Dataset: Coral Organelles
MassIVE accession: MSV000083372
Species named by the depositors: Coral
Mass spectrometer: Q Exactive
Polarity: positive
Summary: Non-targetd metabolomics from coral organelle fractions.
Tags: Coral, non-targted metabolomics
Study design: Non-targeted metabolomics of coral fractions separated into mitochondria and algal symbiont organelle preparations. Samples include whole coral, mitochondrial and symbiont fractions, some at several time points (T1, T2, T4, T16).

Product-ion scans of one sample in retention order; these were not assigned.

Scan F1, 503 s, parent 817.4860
+++ [50-100%]: 817.4885
++ [10-50%]: 515.2609 / 543.2931
+ [0-10%]: 185.0401 / 243.0826 / 331.2275 / 516.2646 / 517.2646 / 544.2944 / 545.2995

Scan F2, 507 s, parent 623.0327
+++ [50-100%]: 540.0052 / 623.0325
++ [10-50%]: 331.9525 / 393.9685 / 413.9765 / 415.9700 / 455.9877 / 475.9933 / 477.9886 / 541.0056 / 558.0166
+ [0-10%]: 289.9413 / 290.9268 / 292.9214 / 329.9578 / 351.9586 / 353.9523 / 457.9799

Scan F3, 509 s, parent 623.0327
+++ [50-100%]: 540.0057 / 623.0319
++ [10-50%]: 331.9518 / 393.9710 / 413.9763 / 415.9702 / 455.9879 / 475.9940 / 477.9871 / 541.0133 / 558.0156
+ [0-10%]: 269.9354 / 289.9416 / 349.9649 / 351.9619 / 457.9769 / 478.9834 / 559.0215

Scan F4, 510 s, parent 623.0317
+++ [50-100%]: 540.0061 / 623.0324
++ [10-50%]: 331.9516 / 351.9576 / 393.9694 / 413.9759 / 415.9705 / 455.9859 / 475.9945 / 477.9867 / 541.0073 / 558.0167
+ [0-10%]: 125.9919 / 287.9461 / 289.9410 / 311.9465 / 329.9612 / 457.9800

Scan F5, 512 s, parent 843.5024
+++ [50-100%]: 843.4992
++ [10-50%]: 184.0702 / 243.0846 / 515.2230 / 515.2574 / 516.2623 / 569.3146
+ [0-10%]: 97.0307 / 131.0871 / 157.1050 / 161.1302 / 173.0816 / 178.0945 / 385.2428 / 386.2631 / 437.1778 / 569.2342 / 570.3026

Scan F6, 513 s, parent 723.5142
+++ [50-100%]: 274.2549 / 661.5294 / 720.4866
++ [10-50%]: 145.0421 / 217.1695 / 257.2205 / 285.8167 / 293.1508 / 301.1663 / 362.3448 / 369.7791 / 383.1059 / 495.2527 / 520.2878 / 552.3499 / 662.4131 / 662.5085 / 719.4888

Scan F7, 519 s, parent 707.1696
+++ [50-100%]: 707.1712
++ [10-50%]: 355.0708
+ [0-10%]: 223.0649 / 224.0675 / 225.0525 / 226.0475 / 285.0071 / 286.0103 / 287.0122 / 299.0640 / 300.0658 / 301.0637 / 356.0668 / 357.0651 / 359.0309 / 360.0375 / 361.0281 / 362.0232

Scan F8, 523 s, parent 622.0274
+++ [50-100%]: 622.0276
++ [10-50%]: 540.0057
+ [0-10%]: 125.9911 / 287.9467 / 289.9437 / 291.9401 / 331.9526 / 351.9594 / 393.9677 / 395.9632 / 413.9739 / 415.9711 / 455.9867 / 457.9826 / 475.9922 / 477.9876 / 541.0057 / 558.0170

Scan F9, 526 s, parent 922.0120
+++ [50-100%]: 922.0158
++ [10-50%]: 284.8077
+ [0-10%]: 161.0613 / 163.0738 / 163.1109 / 175.0178 / 196.1018 / 197.0886 / 199.1456 / 252.0854 / 263.9939 / 267.1175 / 310.1262 / 384.7374 / 440.8737 / 565.3882 / 651.3135 / 790.0113

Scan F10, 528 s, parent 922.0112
+++ [50-100%]: 922.0037
++ [10-50%]: 190.8996 / 284.8111
+ [0-10%]: 124.0879 / 126.0512 / 137.0574 / 159.1108 / 179.0429 / 184.8908 / 218.0441 / 248.8667 / 337.7963 / 340.1521 / 382.7367 / 587.2495 / 750.5446 / 751.5475 / 789.9802

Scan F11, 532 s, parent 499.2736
+++ [50-100%]: 497.3941 / 499.2759
+ [0-10%]: 123.0398 / 136.0707 / 184.8957 / 185.8866 / 189.1126 / 239.0660 / 243.0615 / 279.1181 / 320.0877 / 475.4002 / 483.2729 / 497.2782

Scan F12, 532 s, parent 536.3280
+++ [50-100%]: 253.0412 / 309.1052 / 365.1664
++ [10-50%]: 282.2791 / 310.1104 / 366.1695
+ [0-10%]: 147.1186 / 254.0444 / 283.2809 / 285.2405 / 327.1134 / 383.1769 / 499.2747

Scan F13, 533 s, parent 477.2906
+++ [50-100%]: 253.0419
++ [10-50%]: 95.0899 / 147.1169 / 254.0451 / 309.1049 / 310.1095 / 365.1636
+ [0-10%]: 109.1039 / 121.0999 / 123.1174 / 137.0890 / 177.0061 / 271.0506 / 366.1705

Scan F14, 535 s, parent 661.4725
+++ [50-100%]: 661.4709
++ [10-50%]: 128.0319 / 334.2292 / 421.2683 / 574.4345
+ [0-10%]: 147.0261 / 262.2482 / 263.8186 / 341.2498 / 403.2606 / 422.2646 / 435.2867 / 436.2789 / 518.4857 / 575.4365 / 575.4728 / 643.4678 / 658.4982

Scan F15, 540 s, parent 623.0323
+++ [50-100%]: 540.0039 / 623.0299
++ [10-50%]: 393.9678 / 413.9737 / 415.9701 / 455.9850 / 475.9937 / 477.9888 / 541.0059 / 558.0117
+ [0-10%]: 287.9429 / 289.9384 / 290.9228 / 329.9558 / 331.9522 / 351.9565 / 457.9811 / 478.9874

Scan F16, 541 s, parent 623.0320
+++ [50-100%]: 540.0049 / 623.0345
++ [10-50%]: 331.9523 / 351.9596 / 393.9702 / 413.9749 / 415.9715 / 455.9887 / 475.9928 / 477.9900 / 541.0088 / 558.0139
+ [0-10%]: 269.9350 / 289.9445 / 290.9284 / 352.9393 / 457.9781 / 559.0196

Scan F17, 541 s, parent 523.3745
+++ [50-100%]: 523.3742
+ [0-10%]: 107.0878 / 123.0404 / 123.0711 / 132.0864 / 174.1348 / 210.1825 / 240.0385 / 256.0355 / 270.2742 / 295.1216 / 299.0707 / 301.0662 / 328.9622 / 473.3909 / 496.8420

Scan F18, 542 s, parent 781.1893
+++ [50-100%]: 781.1892
++ [10-50%]: 223.0643 / 356.0720 / 357.0670
+ [0-10%]: 167.0573 / 225.0416 / 285.0107 / 297.0831 / 299.0646 / 300.0628 / 301.0581 / 355.0682 / 359.0252 / 360.0265 / 361.0263 / 371.0967 / 372.0973 / 373.0994

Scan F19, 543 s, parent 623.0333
+++ [50-100%]: 540.0071 / 623.0325
++ [10-50%]: 331.9540 / 351.9604 / 393.9693 / 413.9760 / 415.9735 / 455.9878 / 475.9922 / 477.9900 / 541.0105 / 558.0185
+ [0-10%]: 289.9436 / 290.9286 / 353.9552 / 395.9635 / 457.9820 / 559.0117

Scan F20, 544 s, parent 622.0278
+++ [50-100%]: 622.0355
++ [10-50%]: 540.0120
+ [0-10%]: 289.9482 / 292.9262 / 331.9578 / 333.9569 / 351.9636 / 352.9516 / 353.9537 / 393.9750 / 413.9842 / 415.9805 / 455.9936 / 457.9862 / 475.9964 / 477.9928 / 541.0164 / 558.0244

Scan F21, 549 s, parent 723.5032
+++ [50-100%]: 723.5007
++ [10-50%]: 285.2415 / 469.2733 / 495.3020 / 496.2818 / 620.3920
+ [0-10%]: 123.0448 / 175.0977 / 182.8924 / 185.0491 / 210.1817 / 211.2159 / 237.2241 / 300.7883 / 311.2532 / 470.2768 / 473.3103 / 607.3961

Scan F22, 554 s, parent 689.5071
+++ [50-100%]: 689.5079
++ [10-50%]: 190.8985 / 417.2641 / 435.2858
+ [0-10%]: 109.1057 / 152.1532 / 178.0581 / 243.0189 / 252.2395 / 257.2235 / 259.2299 / 304.9925 / 318.9780 / 348.2585 / 474.3581 / 602.4970 / 671.5155 / 672.5129

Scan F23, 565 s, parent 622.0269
+++ [50-100%]: 622.0281
++ [10-50%]: 540.0083
+ [0-10%]: 287.9456 / 289.9427 / 290.9293 / 331.9521 / 351.9561 / 393.9696 / 395.9675 / 413.9734 / 415.9706 / 455.9877 / 457.9775 / 475.9964 / 477.9876 / 478.9814 / 541.0048 / 558.0173

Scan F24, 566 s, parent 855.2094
+++ [50-100%]: 855.2060
++ [10-50%]: 223.0668 / 299.0628 / 355.0699 / 356.0698 / 357.0639 / 359.0265 / 361.0253 / 373.0969
+ [0-10%]: 225.0407 / 285.0134 / 300.0646 / 301.0599 / 358.0658 / 360.0290 / 372.1012 / 429.0921 / 431.0853

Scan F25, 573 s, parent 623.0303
+++ [50-100%]: 540.0057 / 623.0313
++ [10-50%]: 289.9430 / 331.9547 / 351.9595 / 393.9680 / 413.9747 / 415.9705 / 455.9876 / 475.9913 / 477.9883 / 541.0062 / 558.0156
+ [0-10%]: 287.9433 / 292.9270 / 309.9506 / 457.9833 / 478.9869

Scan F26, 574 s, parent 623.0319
+++ [50-100%]: 540.0035 / 623.0317
++ [10-50%]: 331.9512 / 351.9625 / 393.9720 / 413.9793 / 415.9726 / 455.9862 / 475.9926 / 477.9900 / 558.0152
+ [0-10%]: 289.9409 / 290.9229 / 373.9653 / 395.9614 / 457.9825 / 478.9796 / 541.0118

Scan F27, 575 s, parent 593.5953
+++ [50-100%]: 310.3082
++ [10-50%]: 309.3208 / 311.3105 / 327.3312

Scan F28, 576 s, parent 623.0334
+++ [50-100%]: 540.0065 / 623.0338
++ [10-50%]: 289.9421 / 331.9529 / 393.9701 / 413.9747 / 415.9705 / 455.9853 / 457.9855 / 475.9930 / 477.9886 / 541.0060 / 558.0137
+ [0-10%]: 125.9923 / 269.9352 / 311.9517 / 351.9596 / 411.9845

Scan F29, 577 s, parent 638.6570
+++ [50-100%]: 310.3104
++ [10-50%]: 309.3245 / 327.3332
+ [0-10%]: 123.0395 / 135.0510 / 151.1384 / 163.0722 / 195.1682 / 205.0417 / 240.0880 / 245.0684 / 249.0391 / 281.2924 / 284.8103 / 310.1310 / 311.3099 / 313.2129 / 635.5300

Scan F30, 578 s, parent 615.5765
+++ [50-100%]: 615.5699
+ [0-10%]: 165.0567 / 185.1207 / 209.0700 / 219.1214 / 247.0153 / 267.0723 / 272.9587 / 282.2471 / 284.0814 / 284.7924 / 302.9240 / 427.2266 / 458.0717 / 612.7283

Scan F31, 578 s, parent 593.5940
+++ [50-100%]: 310.3100
++ [10-50%]: 309.3273 / 311.3186 / 327.3367
+ [0-10%]: 328.3512

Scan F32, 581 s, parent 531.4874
+++ [50-100%]: 531.4827
++ [10-50%]: 363.1725
+ [0-10%]: 109.0658 / 121.0637 / 146.1207 / 146.9309 / 177.0703 / 188.0836 / 198.0067 / 241.1678 / 272.9151 / 285.8143 / 313.2906 / 342.0967 / 389.2005 / 424.9886 / 448.9698 / 473.2812

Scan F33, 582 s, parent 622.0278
+++ [50-100%]: 622.0315
++ [10-50%]: 540.0085
+ [0-10%]: 245.9376 / 269.9391 / 274.9261 / 289.9415 / 311.9468 / 329.9589 / 331.9528 / 333.9547 / 351.9601 / 393.9719 / 413.9781 / 415.9738 / 455.9933 / 475.9905 / 477.9879 / 558.0180

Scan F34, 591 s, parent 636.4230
+++ [50-100%]: 636.4254
++ [10-50%]: 195.0878 / 334.2392
+ [0-10%]: 140.9608 / 191.0667 / 205.1535 / 267.1216 / 284.1383 / 307.1121 / 310.3119 / 320.1155 / 328.3428 / 333.2885 / 338.2448 / 420.2147 / 486.2241 / 574.4465 / 587.2654

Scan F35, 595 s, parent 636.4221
+++ [50-100%]: 636.4214
+ [0-10%]: 123.9996 / 132.9832 / 158.0181 / 175.0094 / 276.2608 / 312.9768 / 320.2221 / 334.2399 / 335.2404 / 352.2494 / 379.1834 / 396.2134 / 424.1934 / 438.2191 / 439.2109 / 574.4378 / 634.1499

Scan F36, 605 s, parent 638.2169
+++ [50-100%]: 636.4221
++ [10-50%]: 420.2138 / 438.2279
+ [0-10%]: 120.9684 / 148.0002 / 162.0489 / 176.0652 / 177.0777 / 202.0900 / 229.0282 / 283.1145 / 298.1284 / 303.1138 / 310.3154 / 396.2078 / 405.1319 / 520.9936 / 635.4149

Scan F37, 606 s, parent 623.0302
+++ [50-100%]: 477.9854 / 540.0035 / 623.0341
++ [10-50%]: 176.0634 / 331.9492 / 332.9465 / 339.1736 / 353.9507 / 371.9661 / 393.9618 / 413.9719 / 415.9696 / 455.9820 / 475.9947 / 478.9920 / 539.9122 / 541.0046 / 558.0131

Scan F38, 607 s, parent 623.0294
+++ [50-100%]: 540.0051 / 623.0275
++ [10-50%]: 270.0031 / 289.9418 / 331.9467 / 351.9605 / 393.9690 / 413.9749 / 415.9759 / 455.9784 / 457.9741 / 475.9888 / 477.9872 / 478.9812 / 540.9991 / 558.0139
+ [0-10%]: 332.9514 / 416.9731

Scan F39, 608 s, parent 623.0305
+++ [50-100%]: 540.0034 / 623.0300
++ [10-50%]: 125.9936 / 191.9555 / 331.9493 / 351.9524 / 352.9507 / 393.9686 / 413.9683 / 455.9914 / 457.9821 / 475.9921 / 477.9882 / 541.0018 / 558.0220 / 559.0104
+ [0-10%]: 269.9338 / 309.9464

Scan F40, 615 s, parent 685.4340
+++ [50-100%]: 685.4386
+ [0-10%]: 685.2662

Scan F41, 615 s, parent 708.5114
+++ [50-100%]: 495.2680 / 551.3303 / 607.3897
++ [10-50%]: 439.2063 / 496.2720 / 552.3328 / 608.3944 / 663.4549 / 664.4560
+ [0-10%]: 497.2712 / 553.3358 / 609.4008 / 665.4602

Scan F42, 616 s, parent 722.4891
+++ [50-100%]: 685.4360
++ [10-50%]: 495.2654 / 496.2704 / 551.3284 / 607.3889
+ [0-10%]: 439.1997 / 552.3342 / 608.3960 / 663.4456 / 664.4504 / 686.4309

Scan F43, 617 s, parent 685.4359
+++ [50-100%]: 685.4367
+ [0-10%]: 216.9227

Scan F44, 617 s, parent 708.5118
+++ [50-100%]: 495.2690 / 551.3321 / 607.3992
++ [10-50%]: 439.2048 / 496.2723 / 552.3375 / 608.3979 / 663.4646 / 664.4644 / 664.4841
+ [0-10%]: 440.2094 / 497.2766 / 553.3326 / 609.4142

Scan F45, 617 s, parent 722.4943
+++ [50-100%]: 685.4439
++ [10-50%]: 495.2639 / 551.3315
+ [0-10%]: 256.0139 / 275.0801 / 437.1792 / 439.2074 / 496.2679 / 504.2352 / 519.2693 / 551.2767 / 606.3917 / 607.4019 / 608.3917 / 663.4492 / 663.4834 / 686.4413

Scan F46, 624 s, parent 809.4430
+++ [50-100%]: 809.4476
++ [10-50%]: 553.1788 / 553.2132 / 554.2011 / 559.5065 / 583.2753
+ [0-10%]: 158.9651 / 175.0319 / 184.8880 / 216.0998 / 238.0757 / 270.9846 / 304.9924 / 343.2202 / 439.8788 / 553.1426 / 584.2493 / 794.0254

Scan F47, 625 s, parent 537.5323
+++ [50-100%]: 282.2748
++ [10-50%]: 281.2900 / 283.2792 / 299.2978

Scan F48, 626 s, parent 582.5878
+++ [50-100%]: 282.2773
++ [10-50%]: 281.2920 / 283.2790 / 299.3023
+ [0-10%]: 300.3058 / 537.5434

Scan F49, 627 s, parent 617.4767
+++ [50-100%]: 559.5151
++ [10-50%]: 560.5092 / 615.5746
+ [0-10%]: 176.0626 / 204.9848 / 226.9546 / 249.0270 / 559.4565 / 570.9777

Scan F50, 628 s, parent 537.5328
+++ [50-100%]: 282.2772
++ [10-50%]: 281.2941 / 283.2825 / 299.3041

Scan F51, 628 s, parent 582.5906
+++ [50-100%]: 282.2779
++ [10-50%]: 281.2925 / 283.2820 / 299.3023
+ [0-10%]: 300.3058 / 537.5349

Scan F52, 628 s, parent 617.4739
+++ [50-100%]: 559.5164
++ [10-50%]: 560.5233 / 615.5740
+ [0-10%]: 124.9702 / 125.9954 / 138.9118 / 176.0586 / 189.0510 / 205.0477 / 216.9189 / 287.9450 / 317.2167 / 351.1772 / 419.3117 / 455.1956 / 532.0366 / 559.8508 / 561.5182

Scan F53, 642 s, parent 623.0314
+++ [50-100%]: 540.0032 / 623.0282
++ [10-50%]: 123.9940 / 179.0028 / 185.0296 / 235.1404 / 247.1269 / 295.1550 / 335.9451 / 379.1818 / 393.9692 / 413.9814 / 415.9775 / 455.9918 / 475.9919 / 477.9923 / 541.0088 / 558.0226

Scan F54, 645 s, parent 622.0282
+++ [50-100%]: 622.0309
++ [10-50%]: 393.9717 / 540.0025
+ [0-10%]: 125.9920 / 167.9972 / 184.8720 / 280.9887 / 331.9521 / 352.9455 / 365.1906 / 413.9743 / 415.9791 / 416.9450 / 455.9735 / 475.9960 / 477.9888 / 541.0220 / 558.0219

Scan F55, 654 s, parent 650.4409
+++ [50-100%]: 650.4357
+ [0-10%]: 160.9556 / 176.0366 / 179.0670 / 193.1567 / 230.1152 / 230.9874 / 244.8949 / 259.0528 / 280.9873 / 298.9962 / 303.1971 / 391.1826 / 391.2368 / 396.2170 / 525.0448 / 589.5350 / 647.3786

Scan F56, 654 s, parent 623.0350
+++ [50-100%]: 540.0017 / 623.0335
++ [10-50%]: 158.9603 / 216.0951 / 226.0577 / 226.9478 / 236.0954 / 245.9374 / 352.8938 / 355.1403 / 393.9719 / 427.1994 / 455.9707 / 477.9883 / 543.3582 / 553.2771 / 558.0255 / 619.3975

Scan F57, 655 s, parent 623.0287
+++ [50-100%]: 226.9497 / 539.9989 / 623.0302
++ [10-50%]: 158.9639 / 191.0269 / 216.9194 / 238.0186 / 289.0081 / 342.7729 / 349.1748 / 356.1067 / 361.1105 / 363.1427 / 394.0754 / 477.9915 / 558.0038 / 578.9045 / 621.4119

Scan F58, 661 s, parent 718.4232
+++ [50-100%]: 650.4359
++ [10-50%]: 651.4415 / 652.4434
+ [0-10%]: 171.0643 / 191.8969 / 217.0772 / 218.9128 / 277.1345 / 293.1659 / 365.0164 / 381.2967 / 453.2073 / 472.9279 / 477.0620 / 535.1310 / 648.4213 / 649.4084 / 650.3592

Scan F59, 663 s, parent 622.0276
+++ [50-100%]: 622.0296
++ [10-50%]: 540.0066
+ [0-10%]: 105.9879 / 176.0695 / 226.9495 / 254.0776 / 274.0293 / 303.2101 / 351.9593 / 352.9424 / 393.9596 / 415.9724 / 418.9880 / 457.9742 / 475.9972 / 477.9919 / 529.2013 / 541.0052

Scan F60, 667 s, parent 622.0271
+++ [50-100%]: 622.0289
++ [10-50%]: 331.9492 / 540.0019
+ [0-10%]: 186.9634 / 190.9685 / 245.9361 / 288.9161 / 289.9338 / 332.9416 / 353.1843 / 353.9633 / 393.9712 / 413.9799 / 457.9809 / 475.9967 / 477.9876 / 478.9775 / 497.9968

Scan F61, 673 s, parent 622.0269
+++ [50-100%]: 622.0281
++ [10-50%]: 477.9868 / 540.0057
+ [0-10%]: 216.9195 / 289.9360 / 307.1442 / 319.0403 / 337.2963 / 352.9394 / 353.9547 / 361.0093 / 391.9931 / 413.9716 / 415.9684 / 475.9979 / 476.9794 / 478.9934 / 557.9924

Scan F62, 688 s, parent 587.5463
+++ [50-100%]: 587.5441
+ [0-10%]: 132.9859 / 158.9603 / 161.0211 / 171.0233 / 177.0749 / 180.0731 / 184.8892 / 201.0876 / 203.9799 / 213.0046 / 226.9492 / 237.1069 / 333.1231 / 359.2289 / 473.3698 / 519.2574 / 527.3909

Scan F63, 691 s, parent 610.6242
+++ [50-100%]: 282.2789 / 310.3073
++ [10-50%]: 281.2927 / 283.2870 / 299.3051 / 300.3059 / 309.3268 / 311.3142 / 327.3358 / 328.3329 / 565.5612
+ [0-10%]: 339.1572 / 340.9655

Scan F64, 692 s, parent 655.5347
+++ [50-100%]: 587.5478
++ [10-50%]: 588.5490 / 589.5598
+ [0-10%]: 113.0323 / 132.9768 / 159.0299 / 167.0522 / 168.9946 / 179.1326 / 226.9574 / 231.1146 / 309.0946 / 517.0733 / 545.0352 / 587.4849 / 588.4919 / 589.5107 / 653.5774

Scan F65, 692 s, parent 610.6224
+++ [50-100%]: 282.2780 / 310.3091
++ [10-50%]: 281.2951 / 283.2825 / 299.3041 / 309.3273 / 327.3353 / 328.3346 / 565.5629
+ [0-10%]: 154.8795 / 240.2193 / 255.2554 / 267.1175 / 310.2702 / 311.3148 / 464.1724 / 566.5692 / 567.5758

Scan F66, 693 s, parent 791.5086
+++ [50-100%]: 587.5439
++ [10-50%]: 158.9608 / 226.9503 / 588.5427
+ [0-10%]: 175.0282 / 269.0028 / 315.1814 / 341.0683 / 353.0096 / 383.2160 / 414.9595 / 418.9132 / 425.2001 / 500.0086 / 589.5687 / 652.4352 / 656.4362 / 719.4111

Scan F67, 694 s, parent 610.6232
+++ [50-100%]: 282.2785 / 310.3052
++ [10-50%]: 281.2910 / 282.2276 / 283.2788 / 299.3047 / 309.3265 / 311.3109 / 327.3332 / 328.3364
+ [0-10%]: 177.1683 / 223.0899 / 268.9499 / 273.1547 / 301.3085 / 408.9924 / 565.5408 / 566.5634

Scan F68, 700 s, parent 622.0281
+++ [50-100%]: 622.0312
++ [10-50%]: 179.0706 / 393.9723 / 477.9852
+ [0-10%]: 121.0132 / 123.0411 / 158.9741 / 175.0315 / 225.1691 / 264.9307 / 290.9367 / 329.9630 / 413.9790 / 422.1131 / 455.9747 / 539.9957 / 560.0314 / 583.0009

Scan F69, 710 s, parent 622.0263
+++ [50-100%]: 622.0276
++ [10-50%]: 175.0372 / 226.9509 / 312.9558 / 477.9984 / 539.9969 / 558.0469
+ [0-10%]: 158.9653 / 161.0177 / 213.0135 / 245.9323 / 316.8261 / 379.1667 / 393.9616 / 415.9796 / 457.9978 / 475.9950 / 558.0120

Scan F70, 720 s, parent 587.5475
+++ [50-100%]: 587.5416
+ [0-10%]: 155.9656 / 162.0423 / 181.0823 / 203.0304 / 211.0983 / 213.0004 / 226.9519 / 235.1282 / 300.9604 / 303.0834 / 305.0992 / 316.1938 / 386.0518 / 406.3108 / 531.3533 / 544.9534 / 585.4421

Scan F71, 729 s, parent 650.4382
+++ [50-100%]: 650.4377
++ [10-50%]: 438.2262 / 648.4307
+ [0-10%]: 99.0149 / 115.0871 / 144.8648 / 284.8041 / 317.1081 / 320.1145 / 334.2474 / 352.9710 / 396.2323 / 408.2157 / 420.2201 / 422.2176 / 443.9327 / 447.1830 / 481.2538

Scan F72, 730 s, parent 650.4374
+++ [50-100%]: 650.4394
++ [10-50%]: 396.2148 / 438.2277 / 648.4383
+ [0-10%]: 147.0523 / 163.0711 / 184.0097 / 184.8920 / 209.0774 / 210.0220 / 280.9684 / 285.8000 / 291.8407 / 310.2280 / 352.2397 / 397.1537 / 420.2169 / 544.0238

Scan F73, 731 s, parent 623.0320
+++ [50-100%]: 540.0069 / 623.0321
++ [10-50%]: 351.9629 / 353.9481 / 393.9733 / 413.9706 / 455.9868 / 475.9941 / 477.9883 / 541.0032 / 558.0194
+ [0-10%]: 267.9395 / 333.9408 / 415.9754 / 457.9824 / 478.9944 / 539.9421 / 621.4315

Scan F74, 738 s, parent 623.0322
+++ [50-100%]: 540.0048 / 623.0298
++ [10-50%]: 331.9523 / 353.9559 / 393.9688 / 415.9721 / 455.9820 / 475.9951 / 477.9912 / 558.0155
+ [0-10%]: 269.9344 / 289.9418 / 395.9642 / 413.9719 / 457.9792 / 478.9761 / 541.0032 / 559.0155
